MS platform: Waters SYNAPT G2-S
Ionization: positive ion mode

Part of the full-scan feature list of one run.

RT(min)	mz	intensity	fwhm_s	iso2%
5.46	270.906	5.4e2	36	-
5.46	184.886	5.1e2	56	-
5.46	193.917	3.6e2	60	-
5.51	345.187	1.5e3	25	-
5.51	158.962	7.5e2	137	-
5.51	117.960	4.1e2	76	-
5.59	130.051	1.1e3	17	-
5.59	217.105	8.4e2	182	-
5.73	221.117	1.1e3	29	-
5.73	762.387	1.0e3	33	-
5.85	780.395	1.1e3	29	-
5.85	342.133	8.8e2	41	-
5.85	825.404	7.7e2	33	-
5.93	435.162	9.1e2	38	-
5.99	209.116	1.7e3	37	-
5.99	427.158	1.4e3	34	-
6.08	409.147	2.0e3	29	-
6.08	293.188	1.9e3	26	-
6.08	161.096	1.9e3	26	-
6.08	151.076	1.7e3	33	-
6.08	251.180	1.2e3	46	-
6.14	175.112	2.3e3	26	-
6.14	133.102	2.2e3	79	-
6.14	147.117	1.7e3	70	-
6.14	219.138	1.7e3	53	-
6.14	454.212	1.0e3	29	-
6.14	236.168	8.6e2	67	-
6.14	233.078	6.6e2	38	-
6.22	195.139	2.2e3	17	-
6.22	352.212	1.8e3	17	-
6.22	205.159	1.7e3	25	-
6.22	167.107	1.5e3	26	-
6.22	149.133	1.4e3	16	-
6.22	221.154	1.4e3	99	-
6.22	429.172	1.3e3	21	-
6.22	309.132	9.7e2	41	-
6.22	379.171	8.4e2	29	-
6.28	437.181	1.9e3	38	-
6.28	281.135	1.8e3	29	-
6.28	189.091	1.8e3	29	-
6.28	312.124	1.6e3	29	-
6.28	409.219	9.7e2	62	-
6.28	315.120	7.8e2	29	-
6.28	495.220	7.7e2	34	-
6.34	467.188	1.8e3	46	-
6.34	393.225	1.7e3	70	-
6.34	130.051	1.6e3	25	-
6.34	311.183	9.9e2	38	-
6.42	351.214	2.3e3	21	-
6.42	341.138	1.6e3	25	-
6.42	307.152	9.5e2	53	-
6.42	197.132	8.8e2	29	-
6.48	323.183	2.3e3	53	-
6.48	437.175	2.2e3	46	-
6.48	337.162	2.0e3	54	-
6.48	201.164	1.4e3	82	-
6.48	197.081	1.3e3	34	-
6.48	109.102	1.3e3	87	-
6.48	553.261	1.2e3	37	-
6.48	367.173	1.2e3	29	-
6.48	325.163	1.1e3	17	-
6.56	301.073	1.9e3	20	-
6.56	277.216	1.1e3	41	-
6.56	427.194	9.9e2	32	-
6.56	551.243	6.8e2	46	-
6.62	365.194	1.3e3	65	-
6.70	359.114	1.8e3	20	-
6.70	483.219	1.7e3	46	-
6.70	318.172	1.6e3	29	-
6.70	539.283	1.2e3	25	-
6.70	511.251	1.1e3	37	-
6.70	193.123	1.1e3	37	-
6.70	249.185	1.0e3	33	-
6.70	395.204	1.0e3	46	-
6.70	379.209	7.2e2	29	-
6.76	247.133	2.0e3	20	-
6.76	257.115	1.8e3	12	-
6.76	267.123	1.8e3	24	-
6.76	217.123	1.5e3	71	-
6.76	363.178	1.4e3	25	-
6.76	219.174	1.4e3	37	-
6.82	309.167	2.4e3	53	-
6.82	369.150	2.3e3	16	-
6.82	349.198	2.0e3	63	-
6.82	415.193	2.0e3	24	-
6.82	375.177	1.7e3	49	-
6.82	309.205	1.5e3	32	-
6.82	321.204	1.1e3	54	-
6.82	381.260	8.8e2	29	-
6.82	377.192	8.4e2	37	-
6.82	273.185	7.5e2	20	-
6.90	323.146	2.0e3	46	-
6.90	455.223	1.7e3	37	-
6.90	405.262	1.4e3	25	-
6.90	333.204	1.1e3	71	-
6.90	337.199	1.0e3	49	-
6.96	189.164	2.3e3	37	-
6.96	241.194	1.5e3	42	-
6.96	213.164	1.5e3	32	-
6.96	229.195	5.3e2	29	-
7.04	163.149	1.5e3	20	-
7.04	347.183	1.3e3	74	-
7.04	165.070	1.1e3	51	-
7.04	183.118	7.1e2	24	-
7.04	252.160	6.0e2	32	-
7.10	303.157	2.1e3	73	-
7.10	289.142	1.6e3	46	-
7.10	157.102	6.6e2	20	-
7.10	435.238	4.5e2	24	-
7.18	513.266	1.8e3	24	-
7.18	308.208	1.2e3	24	-
7.18	286.144	1.2e3	40	-
7.18	267.157	7.4e2	29	-
7.24	249.148	1.4e3	58	-
7.24	339.177	1.2e3	15	-
7.24	135.081	5.4e2	65	-
7.24	351.252	5.0e2	45	-
7.30	401.228	1.2e3	25	-
7.30	289.178	1.0e3	17	-
7.30	240.233	8.8e2	20	-
7.30	279.193	8.6e2	20	-
7.30	161.096	4.3e2	32	-
7.30	110.009	3.1e2	28	-
7.38	261.183	2.3e3	17	-
7.38	419.202	2.3e3	20	-
7.38	203.179	1.8e3	17	-
7.38	165.091	1.1e3	17	-
7.38	345.240	9.5e2	36	-
7.38	207.174	4.4e2	53	-
7.38	151.112	2.5e2	25	-
7.44	391.245	1.5e3	32	-
7.44	100.957	1.5e3	171	-
7.44	347.219	1.4e3	40	-
7.44	285.144	8.5e2	20	-
7.44	117.960	7.6e2	60	-
7.44	287.163	6.5e2	32	-
7.44	177.163	3.0e2	20	-
7.44	231.121	2.4e2	28	-
7.52	405.225	2.3e3	16	-
7.52	245.079	2.0e3	13	-
7.52	235.169	1.5e3	20	-
7.52	149.024	3.2e2	25	-
7.58	493.277	2.1e3	16	-
7.58	323.183	1.8e3	16	-
7.58	299.200	1.6e3	20	-
7.58	329.174	1.6e3	20	-
7.58	537.305	1.1e3	12	-
7.58	335.214	6.8e2	40	-
7.58	365.266	6.2e2	20	-
7.58	151.076	5.8e2	20	-
7.58	351.178	5.5e2	20	-
7.58	345.166	5.2e2	28	-
7.66	194.118	9.1e2	198	-
7.66	491.260	6.8e2	12	-
7.66	603.533	5.7e2	28	-
7.66	389.230	4.5e2	56	-
7.66	295.226	3.4e2	25	-
7.66	471.231	3.2e2	32	-
7.66	419.241	3.1e2	36	-
7.71	355.263	2.3e3	23	-
7.71	228.269	1.6e3	32	-
7.71	367.208	1.5e3	16	-
7.71	361.236	1.3e3	20	-
7.71	303.193	1.3e3	15	-
7.71	263.201	1.1e3	28	-
7.71	100.511	3.9e2	89	-
7.71	362.266	3.3e2	32	-
7.71	156.042	3.2e2	48	-
7.77	345.205	7.3e2	49	-
7.77	385.178	6.1e2	36	-
7.77	355.189	4.5e2	28	-
7.77	126.961	4.2e2	81	-
7.77	337.195	2.9e2	33	-
7.77	220.934	2.6e2	28	-
7.77	119.091	2.1e2	35	-
7.85	233.153	1.5e3	25	-
7.85	141.984	1.2e3	192	-
7.85	436.349	4.0e2	20	-
7.91	249.183	2.0e3	45	-
7.91	236.171	6.0e2	56	-
7.91	301.177	3.8e2	36	-
7.91	193.131	3.1e2	60	-
7.91	353.233	2.3e2	23	-
7.99	119.086	1.6e3	16	-
7.99	237.147	1.3e3	28	-
7.99	309.203	6.1e2	23	-
7.99	341.207	5.3e2	20	-
7.99	291.193	4.6e2	85	-
7.99	349.271	4.3e2	28	-
7.99	263.161	4.0e2	20	-
7.99	321.240	3.6e2	40	-
7.99	441.298	2.7e2	20	-
8.05	115.965	1.3e3	168	-
8.05	259.167	1.3e3	16	-
8.05	351.215	1.3e3	23	-
8.05	325.198	7.9e2	28	-
8.05	283.187	6.9e2	15	-
8.05	323.127	6.3e2	15	-
8.05	207.111	3.1e2	56	-
8.05	191.180	2.9e2	36	-
8.05	300.883	2.6e2	35	-
8.05	225.111	2.5e2	36	-
8.12	143.960	3.1e2	25	-
8.12	297.240	2.5e2	28	-
8.12	116.971	2.3e2	28	-
8.12	209.189	1.9e2	25	-
8.18	436.344	1.0e3	40	-
8.18	124.965	9.8e2	113	-
8.18	140.995	3.2e2	40	-
8.18	295.225	2.7e2	28	-
8.18	355.150	2.4e2	20	-
8.24	335.123	4.1e2	25	-
8.24	331.209	3.3e2	20	-
8.24	171.121	3.1e2	51	-
8.24	311.126	3.0e2	69	-
8.24	216.128	2.2e2	28	-
8.24	221.114	2.1e2	40	-
8.32	343.223	1.1e3	16	-
8.32	321.203	9.4e2	16	-
8.32	329.209	5.3e2	25	-
8.32	430.913	2.9e2	23	-
8.38	201.073	4.1e2	25	-
8.38	149.082	3.5e2	25	-
8.38	136.114	1.9e2	23	-
8.46	263.198	2.1e3	20	-
8.46	339.158	1.3e3	20	-
8.46	293.209	8.9e2	73	-
8.59	269.209	2.1e3	15	-
8.59	277.179	1.2e3	28	-
8.65	279.193	2.3e3	20	-
8.65	607.382	2.3e3	24	-
8.65	317.208	1.9e3	24	-
8.65	473.308	1.1e3	25	-
8.65	383.184	4.3e2	20	-
8.71	478.277	1.5e3	20	-
8.71	523.307	1.3e3	24	-
8.71	133.087	1.0e3	12	-
8.71	319.224	5.7e2	41	-
8.71	177.113	5.7e2	33	-
8.71	315.182	4.5e2	20	-
8.79	638.382	5.0e2	44	-
8.79	216.923	4.3e2	116	-
8.79	657.362	3.6e2	28	-
8.79	397.323	3.0e2	32	-
8.85	156.043	2.8e2	32	-
8.93	228.233	2.3e3	13	-
8.93	158.965	1.3e3	76	-
8.93	220.112	5.2e2	100	-
8.93	300.884	4.7e2	28	-
8.99	463.303	2.0e3	25	-
8.99	321.241	9.9e2	20	-
8.99	343.223	8.5e2	24	-
8.99	349.235	5.8e2	48	-
8.99	200.863	3.2e2	28	-
9.07	291.230	1.7e3	20	-
9.07	430.913	9.2e2	40	-
9.07	166.085	7.9e2	73	-
9.07	252.876	7.2e2	36	-
9.07	282.222	6.9e2	65	-
9.07	566.885	5.2e2	40	-
9.07	420.884	3.4e2	33	-
9.07	249.049	2.9e2	36	-
9.07	224.030	2.5e2	67	-
9.13	184.889	2.2e3	80	-
9.13	311.218	1.3e3	20	-
9.13	399.215	9.2e2	15	-
9.13	307.224	7.4e2	15	-
9.13	290.074	3.2e2	40	-
9.18	551.502	6.0e2	32	-
9.18	541.120	5.9e2	20	-
9.18	201.109	3.9e2	28	-
9.18	138.055	3.5e2	69	-
9.18	352.900	3.4e2	20	-
9.26	226.952	2.1e3	49	-
9.26	429.316	1.9e3	20	-
9.26	362.926	1.1e3	52	-
9.26	531.382	9.6e2	20	-
9.26	536.164	8.6e2	20	-
9.26	453.291	4.9e2	33	-
9.26	242.926	4.6e2	48	-
9.26	351.257	2.4e2	24	-
9.32	171.150	1.7e3	172	-
9.32	362.303	1.6e3	12	-
9.32	305.246	1.6e3	36	-
9.32	589.428	5.1e2	16	-
9.32	125.071	4.3e2	80	-
9.32	320.863	4.2e2	89	-
9.32	305.158	4.0e2	67	-
9.32	308.207	3.9e2	51	-
9.32	302.142	3.6e2	39	-
9.32	377.267	3.6e2	35	-
9.32	329.193	3.2e2	48	-
9.32	150.092	2.9e2	24	-
9.32	545.400	2.8e2	16	-
9.32	103.076	2.7e2	23	-
9.32	845.692	2.4e2	72	-
9.32	153.067	2.3e2	51	-
9.32	271.115	2.1e2	67	-
9.40	199.181	1.2e3	60	-
9.40	144.983	1.1e3	95	-
9.40	285.204	7.6e2	28	-
9.40	233.078	7.1e2	68	-
9.40	501.376	6.0e2	16	-
9.40	332.331	6.0e2	43	-
9.40	146.981	5.9e2	59	-
9.40	231.122	5.5e2	35	-
9.40	175.133	4.5e2	28	-
9.40	622.472	4.1e2	28	-
9.40	375.216	4.0e2	71	-
9.40	114.092	3.6e2	44	-
9.40	663.468	3.6e2	36	-
9.40	285.130	3.4e2	23	-
9.40	359.204	2.8e2	59	-
9.40	178.134	2.6e2	99	-
9.40	237.111	2.5e2	52	-
9.40	126.066	1.9e2	39	-
9.40	262.179	1.7e2	36	-
9.46	103.956	1.8e3	92	-
9.46	301.076	1.6e3	41	-
9.46	319.261	9.8e2	16	-
9.46	531.388	7.1e2	39	-
9.46	114.067	6.4e2	75	-
9.46	235.131	4.9e2	80	-
9.46	431.280	4.7e2	40	-
9.46	251.125	4.5e2	64	-
9.46	371.255	3.8e2	36	-
9.46	167.080	3.6e2	56	-
9.46	160.097	3.2e2	52	-
9.46	164.119	3.2e2	28	-
9.46	287.147	3.0e2	59	-
9.46	199.096	2.9e2	23	-
9.46	343.173	2.5e2	36	-
9.46	136.049	2.4e2	47	-
9.46	451.306	2.3e2	51	-
9.46	267.098	1.9e2	28	-
9.54	829.723	1.6e3	68	21
9.54	261.110	1.5e3	80	-
9.54	213.111	1.2e3	68	-
9.54	185.115	1.0e3	31	-
9.54	427.244	8.8e2	24	-
9.54	293.172	8.2e2	91	-
9.54	174.128	8.2e2	114	-
9.54	575.414	7.4e2	31	-
9.54	317.134	6.5e2	48	-
9.54	282.220	5.3e2	64	-
9.54	317.120	4.8e2	44	-
9.54	193.132	4.6e2	69	-
9.54	383.275	4.5e2	36	-
9.54	255.121	4.5e2	75	-
9.54	207.100	4.4e2	36	-
9.54	325.236	4.1e2	40	-
9.54	313.161	3.9e2	36	-
9.54	307.152	3.8e2	56	-
9.54	201.111	3.6e2	20	-
9.54	437.289	3.5e2	24	-
9.54	309.166	3.1e2	70	-
9.54	329.158	3.0e2	24	-
9.54	259.093	3.0e2	59	-
9.54	191.104	2.7e2	106	-
9.54	136.076	2.5e2	24	-
9.54	685.434	2.5e2	59	-
9.54	263.161	2.3e2	28	-
9.54	153.114	2.2e2	55	-
9.54	665.518	2.1e2	32	-
9.54	316.180	2.1e2	60	-
9.59	487.360	1.5e3	43	-
9.59	187.126	1.2e3	103	-
9.59	179.064	1.0e3	271	-
9.59	331.209	9.5e2	59	-
9.59	365.265	9.3e2	24	-
9.59	201.074	8.6e2	200	-
9.59	239.089	7.9e2	176	-
9.59	301.162	7.4e2	134	-
9.59	125.091	6.7e2	63	-
9.59	230.248	6.2e2	139	-
9.59	350.255	4.9e2	68	-
9.59	151.098	3.7e2	44	-
9.59	249.147	3.5e2	91	-
9.59	793.565	3.5e2	20	-
9.59	373.221	3.2e2	83	-
9.59	221.115	3.2e2	91	-
9.59	241.178	3.2e2	72	-
9.59	180.114	3.0e2	90	-
9.59	178.123	3.0e2	103	-
9.59	151.088	2.7e2	60	-
9.59	277.140	2.5e2	32	-
9.59	231.084	2.2e2	68	-
9.59	255.116	1.9e2	36	-
9.65	171.100	1.0e3	100	-
9.65	376.319	1.0e3	15	-
9.65	425.287	6.4e2	20	-
9.65	215.090	6.2e2	104	-
9.65	441.296	6.0e2	68	-
9.65	109.077	5.3e2	67	-
9.65	257.100	3.7e2	36	-
9.65	229.106	3.3e2	96	-
9.65	221.076	3.2e2	43	-
9.65	335.255	3.1e2	28	-
9.65	664.509	2.8e2	32	-
9.65	225.110	2.7e2	119	-
